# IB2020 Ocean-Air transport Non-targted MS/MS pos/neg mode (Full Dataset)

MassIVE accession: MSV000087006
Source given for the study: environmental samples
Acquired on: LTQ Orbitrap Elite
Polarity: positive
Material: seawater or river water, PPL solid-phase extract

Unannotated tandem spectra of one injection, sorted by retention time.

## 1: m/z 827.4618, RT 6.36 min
827.4597 (1000) | 739.5364 (6) | 732.4082 (5) | 525.2902 (6) | 468.8885 (6) | 449.1263 (8) | 441.4689 (6) | 423.8345 (6) | 366.1079 (10) | 184.0726 (20) | 149.8939 (5) | 133.0851 (11) | 129.0459 (6) | 89.0591 (9)

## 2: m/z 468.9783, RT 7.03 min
468.9773 (1000) | 342.0726 (12) | 326.9512 (12) | 324.0621 (6) | 300.9716 (10) | 186.0157 (18) | 176.0784 (6) | 175.0751 (49) | 174.0674 (122) | 171.1378 (13) | 169.0130 (54)

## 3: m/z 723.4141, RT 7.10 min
723.5706 (36) | 723.4115 (1000)

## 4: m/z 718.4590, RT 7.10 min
705.6332 (60) | 520.6637 (62) | 439.9914 (64) | 427.0240 (66) | 346.7313 (60) | 331.2124 (115) | 287.1856 (204) | 256.2471 (65) | 243.1585 (1000) | 152.9132 (68) | 133.0863 (154) | 132.0646 (73) | 93.8621 (61) | 89.0595 (88)

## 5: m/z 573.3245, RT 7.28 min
573.3240 (1000) | 537.2402 (8) | 200.1362 (80) | 199.1324 (132) | 137.0961 (6) | 126.0909 (7)

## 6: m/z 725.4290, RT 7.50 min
725.4273 (1000) | 240.2258 (10) | 184.0730 (6) | 82.0651 (5)

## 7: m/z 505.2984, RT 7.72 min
505.2934 (1000) | 424.9590 (13) | 104.1067 (6)

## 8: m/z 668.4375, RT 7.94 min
668.4362 (1000) | 536.3938 (584) | 518.3830 (238) | 500.3737 (49) | 238.1786 (24) | 214.0837 (28) | 184.0730 (46)

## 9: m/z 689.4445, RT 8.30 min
689.4430 (1000) | 171.1376 (114) | 133.0861 (10) | 89.0594 (13)

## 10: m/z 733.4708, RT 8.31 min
733.4691 (1000) | 171.1378 (20)

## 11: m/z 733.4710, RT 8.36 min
733.4688 (1000)

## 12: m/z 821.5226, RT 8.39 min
821.5219 (1000) | 206.4858 (18) | 184.0729 (105) | 104.1068 (28)

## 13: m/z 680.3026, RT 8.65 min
492.2852 (997) | 192.7986 (785) | 80.0822 (1000) | 64.8906 (735)

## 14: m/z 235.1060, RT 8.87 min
235.1058 (1000) | 151.0387 (577) | 111.0533 (215)

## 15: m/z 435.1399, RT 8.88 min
435.1401 (129) | 430.1340 (547) | 417.2779 (55) | 412.1232 (1000) | 407.1180 (422) | 394.1111 (115) | 389.1071 (159) | 308.1976 (221) | 293.1742 (103)

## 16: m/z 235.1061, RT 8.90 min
235.1060 (1000) | 151.0389 (464) | 111.0534 (167)

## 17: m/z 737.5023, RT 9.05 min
737.5007 (1000) | 184.0726 (23) | 104.1073 (9)

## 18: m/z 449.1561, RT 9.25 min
449.1537 (172) | 444.1496 (595) | 426.1388 (1000) | 421.1336 (691) | 408.1268 (115) | 403.1228 (242) | 383.0968 (90)

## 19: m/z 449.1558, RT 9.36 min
449.1550 (158) | 444.1496 (601) | 426.1388 (958) | 421.1336 (1000) | 408.1271 (100) | 403.1226 (319) | 383.0969 (94)

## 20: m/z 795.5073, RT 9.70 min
795.5058 (1000)

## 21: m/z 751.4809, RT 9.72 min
751.4794 (1000)

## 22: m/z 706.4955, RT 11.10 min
644.5610 (114) | 607.3846 (339) | 551.3239 (775) | 495.2648 (1000) | 427.3235 (124) | 309.2802 (117) | 295.2373 (124) | 239.1636 (128) | 227.2016 (435) | 184.0735 (191) | 128.1373 (109) | 115.0866 (171) | 101.0074 (114) | 58.0891 (109)

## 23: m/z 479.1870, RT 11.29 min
479.1816 (152) | 474.1806 (1000) | 456.1700 (348) | 451.1648 (598) | 339.0553 (148) | 316.1688 (273) | 288.1380 (140) | 275.1299 (205) | 274.1220 (558) | 261.1143 (296) | 260.1065 (667) | 247.0984 (155) | 246.0911 (308) | 191.0360 (168)

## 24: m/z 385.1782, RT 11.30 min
385.2899 (115) | 385.1812 (1000) | 385.1373 (654) | 384.4183 (23) | 384.3250 (12) | 384.1854 (18) | 384.1368 (149)

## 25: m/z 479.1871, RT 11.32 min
479.1856 (165) | 474.1806 (1000) | 456.1700 (345) | 451.1646 (718) | 339.0550 (176) | 327.0550 (179) | 316.1689 (276) | 275.1298 (190) | 274.1219 (551) | 261.1141 (311) | 260.1064 (686) | 247.0986 (188) | 246.0908 (411) | 191.0360 (168)

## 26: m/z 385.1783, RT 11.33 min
385.2902 (92) | 385.1790 (1000) | 385.1417 (174) | 384.4180 (17) | 384.3253 (12) | 384.1867 (6) | 384.1375 (44)

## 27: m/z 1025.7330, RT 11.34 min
1025.7281 (1000) | 1017.9078 (13) | 1014.0979 (13) | 926.5930 (13) | 848.5799 (12) | 608.0358 (11) | 545.3153 (13) | 311.2929 (13) | 270.1095 (12) | 113.8676 (11) | 90.0689 (12) | 78.0955 (12) | 66.0052 (12) | 64.9252 (14)

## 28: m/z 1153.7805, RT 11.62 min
1153.7784 (1000) | 955.0903 (45) | 948.0032 (47) | 851.5038 (46) | 520.8992 (41) | 473.0811 (44) | 394.2100 (42) | 361.9054 (59) | 229.2062 (43) | 228.2030 (76) | 227.1993 (104) | 117.8792 (42) | 66.0097 (47) | 57.9744 (45)

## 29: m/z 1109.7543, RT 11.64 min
1109.7489 (1000) | 747.3420 (14) | 708.5671 (14) | 698.1294 (13) | 400.7354 (13) | 387.1796 (15) | 386.1834 (47) | 385.1770 (98) | 265.7109 (11) | 238.8578 (12) | 227.2007 (13) | 93.0726 (12) | 70.0702 (13) | 68.0719 (14)

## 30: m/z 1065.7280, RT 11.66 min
1066.0077 (48) | 1065.9160 (54) | 1065.7236 (1000)

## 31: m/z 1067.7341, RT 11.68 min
1067.7302 (1000) | 804.5441 (17) | 755.0556 (17) | 673.8573 (18) | 642.9880 (17) | 602.0637 (17) | 552.4854 (18) | 538.9230 (16) | 218.0722 (17) | 197.8256 (17) | 171.9794 (18) | 155.9549 (18) | 132.0222 (19) | 52.0014 (16)

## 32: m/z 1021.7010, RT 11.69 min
1021.9621 (30) | 1021.8828 (35) | 1021.6971 (1000)

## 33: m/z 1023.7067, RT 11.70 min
1023.7040 (770) | 1021.9626 (44) | 1021.8816 (46) | 1021.6979 (1000)

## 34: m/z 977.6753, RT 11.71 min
977.9219 (43) | 977.8409 (49) | 977.6724 (1000)

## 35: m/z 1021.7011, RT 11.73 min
1021.6973 (1000) | 981.6606 (27) | 974.6814 (15) | 886.4660 (16) | 537.8764 (14) | 457.9584 (17) | 451.6527 (25) | 346.2798 (16) | 154.9010 (21) | 125.8752 (14) | 121.0388 (13) | 94.0410 (16) | 68.9448 (14) | 65.9355 (15)

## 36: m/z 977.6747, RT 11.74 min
977.9221 (42) | 977.8414 (49) | 977.6724 (1000)

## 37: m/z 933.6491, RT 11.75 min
933.8797 (27) | 933.6466 (1000)

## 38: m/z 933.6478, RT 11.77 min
933.8798 (28) | 933.6464 (1000)

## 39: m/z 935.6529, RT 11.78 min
935.6521 (892) | 933.6459 (1000)

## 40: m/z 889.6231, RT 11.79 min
889.8374 (34) | 889.7729 (29) | 889.6203 (1000)

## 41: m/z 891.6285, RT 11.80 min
891.6261 (839) | 889.6203 (1000)

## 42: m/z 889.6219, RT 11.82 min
889.8382 (41) | 889.7658 (54) | 889.6204 (1000)

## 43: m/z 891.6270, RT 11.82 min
891.6251 (1000) | 889.6194 (565)

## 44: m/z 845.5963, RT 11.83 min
845.7950 (35) | 845.7303 (36) | 845.5936 (1000)

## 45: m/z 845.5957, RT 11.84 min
845.5937 (1000)

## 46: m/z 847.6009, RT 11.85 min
847.6002 (789) | 845.5942 (1000)

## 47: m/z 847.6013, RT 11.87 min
847.5994 (1000) | 845.5934 (714)

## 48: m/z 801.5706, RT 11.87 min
801.5677 (1000)

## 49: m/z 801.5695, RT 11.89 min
801.5679 (1000)

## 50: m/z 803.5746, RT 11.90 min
803.5739 (963) | 801.5681 (1000)

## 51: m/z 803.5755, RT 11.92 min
803.5731 (1000) | 801.5668 (292)

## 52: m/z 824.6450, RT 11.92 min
463.1880 (149) | 385.1774 (326) | 227.2000 (1000)

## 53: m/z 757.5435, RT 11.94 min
757.5419 (1000)

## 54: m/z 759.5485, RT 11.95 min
759.5466 (1000) | 757.5406 (611)

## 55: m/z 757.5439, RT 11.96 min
757.7114 (27) | 757.5414 (1000)

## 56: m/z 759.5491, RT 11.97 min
759.5483 (1000) | 757.5417 (275)

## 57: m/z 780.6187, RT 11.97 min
227.2001 (1000)

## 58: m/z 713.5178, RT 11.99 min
713.5159 (1000) | 513.3389 (5)

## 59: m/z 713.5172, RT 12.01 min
713.5154 (1000)

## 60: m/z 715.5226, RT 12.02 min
715.6794 (34) | 715.6288 (37) | 715.5221 (1000) | 714.6750 (18) | 714.6260 (24) | 714.5193 (589)

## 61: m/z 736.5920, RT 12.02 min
636.8691 (51) | 596.0476 (50) | 498.3711 (107) | 406.3032 (50) | 361.8051 (52) | 350.3366 (52) | 285.0164 (49) | 250.1763 (96) | 227.2001 (1000) | 213.0067 (51) | 135.0133 (50) | 133.9718 (50) | 97.9236 (84) | 93.1315 (52)

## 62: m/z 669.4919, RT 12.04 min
669.4900 (1000)

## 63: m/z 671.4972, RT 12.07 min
671.4954 (1000) | 670.6347 (22) | 670.4924 (797)

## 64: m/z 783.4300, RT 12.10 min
783.4266 (441) | 556.2220 (226) | 555.2190 (1000) | 329.0267 (47) | 273.1794 (97) | 270.9851 (107)

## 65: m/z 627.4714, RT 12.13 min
627.5981 (25) | 627.5573 (22) | 627.4695 (788) | 626.5950 (28) | 626.4667 (1000)

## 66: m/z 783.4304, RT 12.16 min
783.4266 (439) | 556.2224 (247) | 555.2190 (1000) | 329.0271 (51) | 273.1794 (90) | 270.9850 (114)

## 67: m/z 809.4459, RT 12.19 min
809.4388 (881) | 581.2339 (553) | 556.2228 (55) | 555.2188 (1000) | 329.0256 (76) | 299.1962 (71) | 273.1790 (45) | 270.9847 (123)

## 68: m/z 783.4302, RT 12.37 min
783.4282 (470) | 556.2231 (224) | 555.2198 (1000) | 329.0275 (54) | 273.1798 (104) | 270.9854 (90)

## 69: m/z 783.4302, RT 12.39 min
783.4278 (467) | 556.2225 (189) | 555.2193 (1000) | 329.0263 (46) | 273.1796 (92) | 270.9853 (110)

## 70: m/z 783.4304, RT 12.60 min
783.4287 (433) | 555.2192 (1000) | 329.0275 (61) | 273.1794 (87) | 270.9856 (123) | 227.2001 (66)

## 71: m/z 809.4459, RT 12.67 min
809.4426 (803) | 581.2350 (785) | 556.2217 (50) | 555.2196 (1000) | 329.0268 (108) | 299.1949 (115) | 273.1801 (95) | 270.9853 (206)

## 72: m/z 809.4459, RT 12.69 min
809.4417 (1000) | 582.2413 (68) | 581.2345 (706) | 556.2233 (59) | 555.2187 (948) | 329.0262 (83) | 299.1942 (103) | 273.1783 (74) | 270.9851 (175)

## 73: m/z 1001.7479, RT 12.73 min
1001.7443 (1000) | 835.9159 (23) | 799.9818 (26) | 749.6506 (24) | 702.4818 (39) | 701.4783 (223) | 677.1967 (25) | 497.1982 (25) | 266.3163 (24) | 217.9384 (22) | 146.1606 (22) | 145.9343 (27) | 106.1383 (27) | 63.0123 (25)

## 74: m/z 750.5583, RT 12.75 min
705.4981 (596) | 579.3583 (1000) | 453.2178 (713) | 327.0776 (241) | 71.0857 (46)

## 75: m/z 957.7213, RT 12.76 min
957.7169 (1000) | 933.3344 (26) | 692.4096 (36) | 657.4494 (262) | 628.0729 (27) | 621.6658 (28) | 582.8196 (28) | 580.8609 (28) | 363.7121 (26) | 349.7090 (28) | 243.7885 (27) | 206.8925 (25) | 163.9340 (27) | 87.0348 (28)

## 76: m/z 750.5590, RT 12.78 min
705.4987 (556) | 579.3579 (1000) | 453.2177 (703) | 327.0775 (220) | 71.0855 (49)

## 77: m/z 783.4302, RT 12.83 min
783.4263 (520) | 557.4122 (52) | 555.2188 (1000) | 285.2420 (42) | 273.1791 (90) | 270.9847 (104)

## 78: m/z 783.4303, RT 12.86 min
783.4290 (438) | 555.2196 (1000) | 483.3561 (48) | 482.3518 (98) | 481.3498 (61) | 329.0270 (62) | 273.1795 (106) | 270.9856 (97)

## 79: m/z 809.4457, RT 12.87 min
809.4415 (994) | 581.2344 (881) | 555.2191 (1000) | 329.0266 (119) | 299.1961 (108) | 273.1814 (79) | 270.9856 (203)

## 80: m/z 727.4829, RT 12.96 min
727.6398 (30) | 727.5909 (34) | 727.4804 (1000)

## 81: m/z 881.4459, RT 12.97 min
881.4427 (712) | 606.2349 (74) | 605.2344 (720) | 604.2234 (82) | 603.2189 (1000) | 329.0271 (165) | 323.1944 (154) | 321.1790 (158) | 270.9854 (279)

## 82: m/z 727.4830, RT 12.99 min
727.4805 (1000)

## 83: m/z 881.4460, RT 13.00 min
881.4431 (498) | 606.2383 (162) | 605.2349 (685) | 604.2230 (241) | 603.2197 (1000) | 329.0272 (213) | 323.1948 (177) | 321.1790 (157) | 288.9960 (52) | 270.9852 (302)

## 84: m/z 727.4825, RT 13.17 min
727.6397 (27) | 727.5908 (33) | 727.4802 (1000)

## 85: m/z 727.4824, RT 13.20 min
727.4808 (1000)

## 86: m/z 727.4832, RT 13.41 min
727.4822 (1000) | 642.3676 (6)

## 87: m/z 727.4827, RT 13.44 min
727.4816 (1000)

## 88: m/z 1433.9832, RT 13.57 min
1360.2670 (75) | 1143.3839 (79) | 729.4899 (447) | 728.4839 (1000) | 727.4783 (676) | 594.0378 (67) | 570.1779 (68) | 394.1626 (75) | 292.9900 (67) | 238.9818 (79) | 191.8025 (68) | 182.8391 (68) | 164.8563 (74) | 145.8696 (70)

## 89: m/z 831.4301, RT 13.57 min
831.4274 (642) | 604.2225 (141) | 603.2195 (597) | 556.2232 (185) | 555.2195 (1000) | 329.0269 (119) | 321.1789 (113) | 273.1794 (80) | 270.9853 (202)

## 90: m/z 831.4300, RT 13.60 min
831.4268 (604) | 604.2219 (198) | 603.2191 (679) | 556.2225 (220) | 555.2191 (1000) | 329.0271 (139) | 321.1793 (127) | 273.1793 (119) | 270.9851 (256)

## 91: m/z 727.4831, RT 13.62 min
727.4807 (1000) | 641.3644 (7)
